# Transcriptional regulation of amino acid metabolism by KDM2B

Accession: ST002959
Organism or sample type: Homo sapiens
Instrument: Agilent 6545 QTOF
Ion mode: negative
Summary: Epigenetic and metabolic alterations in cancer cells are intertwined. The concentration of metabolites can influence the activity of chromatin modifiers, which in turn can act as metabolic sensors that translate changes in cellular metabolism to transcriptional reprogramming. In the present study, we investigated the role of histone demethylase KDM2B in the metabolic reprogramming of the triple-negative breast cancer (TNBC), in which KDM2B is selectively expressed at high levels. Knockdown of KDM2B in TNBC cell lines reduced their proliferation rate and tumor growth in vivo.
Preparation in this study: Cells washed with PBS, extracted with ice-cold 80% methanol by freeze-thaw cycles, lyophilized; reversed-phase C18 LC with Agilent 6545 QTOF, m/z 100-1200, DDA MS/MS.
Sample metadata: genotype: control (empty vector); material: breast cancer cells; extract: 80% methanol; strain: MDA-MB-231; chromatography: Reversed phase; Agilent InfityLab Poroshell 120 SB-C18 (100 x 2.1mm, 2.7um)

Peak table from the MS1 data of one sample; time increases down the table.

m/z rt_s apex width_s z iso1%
351.009 679 1.8e5 179 - -
375.028 680 4.2e4 6 - -
407.035 680 4.1e4 13 - -
713.402 681 1.2e5 4 1 35
303.008 681 1.1e5 81 - -
257.140 682 3.1e5 5 1 15
289.008 682 8.4e4 70 - -
365.118 684 3.3e5 4 1 18
259.118 684 5.5e4 6 - -
389.181 684 8.0e4 5 1 21
487.005 684 4.0e4 55 - -
187.097 685 6.3e4 11 - -
253.010 685 5.8e4 32 1 17
376.986 685 6.4e4 5 - -
257.002 685 5.0e4 63 - -
207.029 685 4.2e4 9 - -
311.013 686 7.1e4 46 - -
395.034 686 6.1e4 4 1 25
287.198 686 3.9e4 3 - -
229.009 686 6.6e4 14 - -
185.118 686 6.1e4 6 - -
346.057 686 3.7e4 117 - -
215.128 688 5.4e4 2 - -
320.998 688 1.1e5 23 1 10
178.123 688 7.3e4 5 - -
267.135 688 5.9e4 5 1 15
221.129 689 2.2e5 6 1 13
173.027 689 8.7e4 6 - -
315.182 689 4.2e4 16 - -
223.097 689 2.1e5 5 1 16
455.036 689 3.6e4 5 - -
244.985 690 6.1e4 15 - -
215.041 690 3.8e4 2 - -
161.045 690 6.4e4 31 - -
310.996 691 5.6e4 5 - -
206.050 691 4.6e4 8 - -
409.031 691 4.6e4 13 - -
273.135 692 6.3e4 6 - -
259.155 692 3.9e4 6 - -
381.168 692 1.1e5 6 1 21
247.028 692 1.1e5 18 - -
347.033 692 7.0e4 113 - -
300.063 693 1.4e5 5 - -
336.039 693 1.2e5 5 - -
271.156 693 5.2e4 5 1 16
346.068 693 4.9e4 3 - -
281.003 694 9.7e4 41 1 8
379.040 694 6.8e4 83 - -
180.988 694 5.7e4 98 - -
241.145 694 5.0e4 14 1 18
228.990 694 4.5e4 3 - -
215.042 696 3.8e4 9 - -
365.024 696 1.1e5 55 - -
278.988 696 9.7e4 39 - -
309.102 696 4.3e4 4 - -
479.018 696 4.0e4 56 - -
445.032 697 9.2e4 121 - -
173.045 697 8.5e4 7 - -
259.118 697 6.9e4 4 - -
489.199 697 5.2e4 5 1 20
247.000 697 1.0e5 9 - -
187.133 697 7.1e4 4 - -
395.034 697 6.0e4 7 - -
267.006 699 6.3e4 82 - -
331.002 700 8.1e4 89 - -
173.027 701 9.2e4 9 - -
293.004 701 5.7e4 29 - -
321.057 701 1.1e5 11 - -
245.139 702 5.4e4 6 - -
489.039 702 3.8e4 33 - -
231.160 702 3.6e4 6 - -
337.029 703 2.3e5 183 - -
1034.551 703 9.4e4 3 2 110
228.990 703 4.1e4 23 - -
268.985 703 9.3e4 66 - -
411.010 704 6.0e4 5 - -
397.030 706 1.1e5 131 1 18
245.002 707 6.8e4 17 - -
427.021 707 6.5e4 6 - -
207.046 707 4.3e4 14 - -
329.004 707 1.4e5 62 - -
343.020 707 9.9e4 36 - -
383.015 708 1.6e5 182 - -
289.166 708 7.5e4 4 - -
206.017 708 4.4e4 40 - -
215.128 709 2.0e5 5 - -
229.009 709 3.8e4 11 - -
207.018 710 4.1e4 8 - -
188.951 710 1.7e5 6 - -
259.155 711 9.4e4 5 - -
374.014 711 5.2e4 111 - -
325.010 711 7.5e4 10 - -
292.987 711 6.1e4 7 - -
369.000 712 1.7e5 98 - -
463.023 712 1.2e5 133 - -
417.000 712 1.0e5 94 - -
253.108 712 1.3e5 6 1 17
287.012 713 1.1e5 132 - -
377.025 713 6.4e4 26 - -
165.037 713 6.1e4 121 - -
161.045 713 5.9e4 18 - -
541.015 713 4.0e4 6 - -
358.996 714 3.1e5 100 - -
283.001 714 1.1e5 135 - -
403.198 714 9.3e4 5 1 26
271.156 714 6.8e4 5 - -
345.018 714 5.8e4 93 - -
296.998 714 3.3e5 18 1 8
427.021 714 6.4e4 7 - -
214.993 714 5.8e4 8 - -
273.171 714 3.6e4 4 - -
296.148 715 8.3e4 4 1 17
421.187 715 5.5e4 4 1 32
473.026 715 4.6e4 81 - -
266.134 715 3.8e4 4 - -
264.137 715 8.6e4 4 - -
213.113 715 4.5e4 5 - -
402.045 715 4.2e4 73 - -
587.763 717 2.0e5 4 2 55
418.234 717 1.3e5 4 1 27
451.002 717 1.1e5 22 - -
372.230 717 9.4e4 4 1 20
414.151 718 4.6e4 7 - -
279.127 719 1.2e5 6 - -
173.027 719 1.1e5 18 - -
193.090 719 8.7e4 5 - -
258.171 719 8.1e4 5 - -
252.990 719 4.2e4 4 - -
503.214 720 1.3e5 5 1 27
259.155 720 9.9e4 5 1 11
215.128 720 9.5e4 6 - -
411.047 720 7.9e4 57 1 14
273.135 720 4.5e4 7 - -
139.000 720 3.6e4 54 - -
259.001 721 3.7e5 15 - -
293.151 721 2.0e5 4 - -
361.010 721 1.7e5 54 1 13
339.156 721 1.3e5 5 1 18
406.997 721 7.0e4 38 - -
329.190 721 7.0e4 6 1 20
165.055 721 6.9e4 3 - -
312.991 721 6.4e4 10 - -
343.159 721 6.0e4 6 - -
186.998 721 5.9e4 45 - -
459.048 721 5.5e4 44 - -
519.011 721 4.5e4 52 - -
326.989 722 2.8e5 32 1 9
427.041 722 6.2e4 9 - -
253.010 722 5.4e4 25 - -
335.013 723 1.3e5 156 - -
379.039 723 6.8e4 6 - -
180.899 723 4.3e4 4 - -
206.016 724 5.0e4 4 - -
347.013 724 7.3e4 34 - -
299.012 724 6.1e4 60 - -
526.166 724 4.9e4 4 - -
511.023 724 3.8e4 16 - -
315.007 725 9.6e4 74 - -
413.026 725 9.2e4 150 - -
477.038 725 8.4e4 95 - -
251.093 725 2.4e5 5 1 14
284.996 726 1.0e5 129 - -
541.050 727 4.7e4 17 1 19
320.998 727 1.6e5 41 - -
369.035 727 1.5e5 9 - -
489.038 727 4.5e4 26 - -
161.044 728 5.5e4 30 - -
187.096 728 3.7e4 6 - -
505.034 728 3.6e4 79 - -
420.036 728 3.6e4 80 - -
96.959 729 3.7e5 34 - -
259.155 729 3.6e5 4 1 13
387.026 729 2.7e5 154 - -
269.085 729 2.0e5 6 1 14
371.015 729 1.2e5 108 - -
491.018 729 5.2e4 70 - -
501.020 729 4.9e4 74 - -
392.005 729 4.7e4 98 - -
287.151 730 2.2e5 5 1 15
245.002 730 1.0e5 22 - -
331.046 730 6.9e4 5 - -
279.006 730 6.4e4 15 - -
222.085 730 7.4e4 4 - -
547.042 730 3.5e4 35 - -
401.005 732 1.8e5 94 - -
250.994 732 5.6e4 6 - -
228.990 732 4.3e4 21 - -
281.046 732 6.6e4 11 - -
293.004 732 5.4e4 42 - -
403.021 733 1.1e5 60 - -
344.997 733 9.3e4 21 - -
333.018 733 7.5e4 4 - -
206.016 733 5.5e4 9 - -
853.520 733 5.3e4 4 1 37
511.040 733 4.2e4 11 - -
388.030 733 3.7e4 101 - -
431.016 734 1.2e5 147 - -
162.981 734 7.4e4 44 - -
489.021 734 5.5e4 4 - -
466.998 734 6.9e4 54 - -
241.145 735 1.1e5 5 - -
207.046 735 5.5e4 31 - -
300.992 735 1.2e5 134 - -
272.187 735 9.0e4 5 - -
331.002 736 7.5e4 6 - -
251.054 737 5.5e4 23 - -
491.018 737 4.5e4 4 - -
328.988 738 1.0e5 7 - -
269.002 738 5.8e4 7 - -
370.961 738 3.2e5 4 1 9
282.983 738 1.5e5 10 - -
389.005 738 1.4e5 147 - -
561.020 738 3.6e4 48 - -
415.022 740 1.5e5 143 - -
449.006 740 1.2e5 102 - -
403.002 740 1.1e5 8 - -
295.000 740 8.2e4 112 - -
252.990 740 4.5e4 8 - -
537.038 741 4.3e4 41 1 29
273.171 742 7.0e4 8 1 17
405.017 742 3.4e5 139 - -
356.999 742 2.2e5 45 - -
346.995 742 1.5e5 20 - -
271.156 742 1.3e5 6 1 16
541.050 742 5.5e4 15 - -
185.118 742 3.6e4 6 - -
403.021 743 1.1e5 7 - -
413.005 743 8.1e4 15 - -
344.979 744 1.3e5 6 - -
367.020 744 1.2e5 105 - -
543.029 744 3.8e4 21 - -
288.992 744 8.5e4 6 - -
406.021 744 5.0e4 112 - -
243.006 744 4.3e4 30 - -
401.088 745 3.3e5 3 1 24
285.171 745 4.9e4 12 - -
293.045 745 4.7e4 18 - -
551.016 745 4.3e4 50 - -
268.985 746 1.0e5 9 - -
313.010 746 7.4e4 26 - -
331.047 746 7.3e4 22 - -
279.053 746 6.1e4 8 - -
280.983 747 1.3e5 10 - -
466.998 747 7.5e4 13 - -
240.990 748 1.6e5 18 - -
521.044 749 5.1e4 35 - -
473.193 749 1.8e5 11 1 24
365.024 749 9.2e4 10 - -
287.151 749 5.4e4 6 - -
194.030 749 4.5e4 67 - -
417.214 750 1.2e5 5 - -
213.149 750 8.2e4 6 - -
238.072 750 6.7e4 7 - -
311.013 750 5.1e4 6 - -
275.058 751 3.1e5 107 - -
453.016 752 1.9e5 6 1 13
281.143 752 8.5e4 7 1 14
435.957 752 5.4e4 5 - -
351.157 752 8.7e4 4 1 23
305.151 752 5.1e4 3 1 28
573.020 752 3.7e4 28 - -
276.181 752 3.7e4 4 - -
269.139 753 7.6e4 5 - -
360.994 755 1.3e5 5 - -
399.026 755 1.1e5 18 - -
199.133 755 1.0e5 6 - -
289.008 755 9.4e4 46 - -
186.998 755 6.2e4 12 - -
180.988 755 5.9e4 33 - -
297.135 755 4.3e4 4 - -
368.999 756 1.4e5 12 - -
332.998 756 1.1e5 55 - -
379.001 756 1.7e5 71 - -
353.004 756 1.6e5 153 - -
417.214 756 1.2e5 5 1 31
493.013 756 7.3e4 55 - -
229.144 756 3.7e4 9 - -
273.135 757 5.4e4 3 - -
338.989 758 1.7e5 14 1 10
361.010 758 1.4e5 54 - -
495.028 758 1.2e5 101 - -
393.018 758 9.6e4 97 - -
512.270 758 6.7e4 7 1 31
311.132 758 5.5e4 9 - -
523.024 758 5.5e4 73 - -
489.038 758 5.0e4 18 - -
253.010 758 4.4e4 12 - -
344.979 759 1.0e5 9 - -
395.015 759 8.8e4 120 1 14
871.496 759 8.0e4 4 1 53
310.995 759 5.6e4 15 - -
347.244 759 4.8e4 4 - -
286.202 759 4.1e4 3 - -
279.006 760 6.8e4 21 - -
201.113 760 6.2e4 3 - -
464.187 760 4.1e4 5 1 27
565.032 760 4.1e4 25 - -
521.007 760 3.9e4 5 - -
252.990 760 3.8e4 17 - -
369.035 760 1.4e5 24 - -
312.991 760 8.3e4 65 - -
281.046 760 7.6e4 4 - -
549.001 760 4.2e4 17 - -
573.059 760 3.9e4 12 - -
259.155 761 7.2e4 6 - -
162.981 762 4.5e4 3 - -
201.149 763 8.8e4 4 - -
269.002 763 5.5e4 42 - -
299.187 763 4.7e4 8 - -
431.016 764 1.1e5 12 - -
160.976 764 5.2e4 19 - -
163.039 764 4.7e4 6 - -
272.187 765 9.7e4 4 - -
493.049 765 6.7e4 8 - -
303.182 765 5.6e4 4 1 17
245.002 765 4.7e4 7 - -
403.234 765 3.6e4 4 - -
117.018 766 2.0e5 773 - -
376.985 766 1.5e5 31 1 11
209.154 766 1.2e5 4 1 9
331.001 766 9.4e4 8 - -
499.004 766 9.1e4 61 - -
298.993 767 1.3e5 9 - -
244.002 767 4.4e4 8 - -
279.053 767 6.8e4 13 - -
431.033 768 1.1e5 4 - -
509.044 768 6.4e4 72 - -
553.051 768 3.7e4 4 - -
303.056 768 7.4e4 11 - -
96.968 769 3.4e5 4 - -
199.016 769 5.7e4 6 - -
285.171 769 5.1e4 5 - -
506.179 769 4.7e4 9 - -
279.006 770 6.9e4 8 - -
271.192 770 3.6e4 9 - -
160.976 771 4.9e4 2 - -
356.998 772 1.5e5 72 - -
325.009 772 1.3e5 78 - -
385.011 773 1.5e5 154 - -
403.002 773 1.4e5 100 - -
527.034 773 1.0e5 87 - -
365.004 773 1.0e5 80 - -
327.007 773 8.2e4 23 - -
297.147 773 7.8e4 6 - -
541.050 773 6.7e4 36 - -
521.044 773 5.7e4 7 - -
287.151 773 4.4e4 5 - -
399.203 773 4.4e4 5 - -
391.001 773 3.5e5 129 - -
437.023 773 2.9e5 124 1 13
419.033 773 2.2e5 135 - -
447.027 773 1.5e5 122 - -
429.036 773 1.3e5 110 1 14
144.991 773 1.3e5 351 - -
300.135 773 1.2e5 4 - -
349.011 773 7.6e4 76 - -
251.054 773 7.2e4 9 - -
388.106 773 6.6e4 5 - -
264.158 773 5.8e4 4 - -
288.182 773 5.4e4 4 - -
229.009 773 5.4e4 8 - -
302.131 773 4.5e4 4 - -
195.810 773 4.3e4 5 - -
485.360 774 2.2e5 4 1 30
368.998 774 1.3e5 56 - -
481.013 774 1.3e5 98 - -
397.011 774 1.2e5 46 - -
348.201 774 9.0e4 6 - -
372.134 774 8.4e4 5 - -
477.038 774 7.7e4 5 - -
489.037 774 6.9e4 5 - -
340.153 774 6.9e4 4 - -
331.001 774 6.7e4 6 - -
257.176 774 6.7e4 6 - -
244.985 774 6.4e4 20 - -
161.044 774 6.3e4 7 - -
225.149 774 5.9e4 5 - -
573.019 774 5.7e4 14 - -
293.003 774 5.3e4 19 - -
507.343 774 4.9e4 3 - -
583.023 774 3.9e4 55 - -
96.959 775 3.3e5 27 - -
545.027 775 1.0e5 109 - -
425.025 775 8.4e4 100 - -
587.036 775 4.5e4 39 - -
423.008 775 3.3e5 118 1 14
230.054 775 9.2e4 89 - -
311.013 775 5.8e4 5 - -
201.022 775 3.8e4 36 - -
408.992 776 2.0e5 98 - -
871.496 776 2.6e5 4 1 45
433.012 777 1.7e5 160 - -
347.197 777 1.3e5 5 - -
337.029 777 1.3e5 7 - -
458.991 777 7.9e4 3 - -
206.050 777 7.1e4 75 - -
521.007 777 5.2e4 20 - -
549.000 777 4.9e4 6 - -
348.060 777 4.7e4 24 - -
215.042 778 5.4e4 69 - -
